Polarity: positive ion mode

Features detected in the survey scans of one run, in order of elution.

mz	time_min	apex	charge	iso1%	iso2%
687.332	4.98	2.0e0	-	-	-
111.987	4.99	1.8e1	-	-	-
182.983	4.99	9.1e0	-	-	-
158.004	5.00	1.7e1	-	-	-
142.968	5.00	8.1e0	-	-	-
102.506	5.00	2.0e0	-	-	-
169.977	5.01	1.0e1	-	-	-
303.885	5.01	6.1e0	-	-	-
114.077	5.01	3.0e0	-	-	-
438.103	5.01	2.1e1	-	-	-
546.098	5.01	4.7e0	-	-	-
743.203	5.03	4.1e0	-	-	-
739.075	5.03	3.2e0	-	-	-
622.087	5.03	3.0e0	-	-	-
594.273	5.04	3.1e1	-	-	-
195.906	5.04	4.1e0	-	-	-
625.160	5.04	3.0e0	-	-	-
609.189	5.05	3.4e1	-	-	-
130.007	5.05	7.1e0	-	-	-
175.081	5.05	3.0e0	-	-	-
102.014	5.06	6.2e0	-	-	-
347.069	5.08	2.9e1	-	-	-
594.280	5.08	2.7e1	-	-	-
112.018	5.08	1.9e1	-	-	-
110.018	5.08	1.6e1	-	-	-
141.961	5.09	3.6e1	-	-	-
100.511	5.09	1.3e1	-	-	-
142.958	5.10	4.1e0	-	-	-
103.041	5.10	2.0e0	-	-	-
478.115	5.11	7.6e0	-	-	-
127.038	5.11	7.0e0	-	-	-
100.507	5.12	1.2e1	-	-	-
163.046	5.12	4.4e0	-	-	-
552.267	5.12	1.8e1	-	-	-
126.962	5.12	7.1e0	-	-	-
757.185	5.12	4.1e0	-	-	-
648.068	5.12	3.0e0	-	-	-
594.267	5.13	1.8e1	-	-	-
802.249	5.14	2.1e1	-	-	-
393.209	5.14	1.3e1	-	-	-
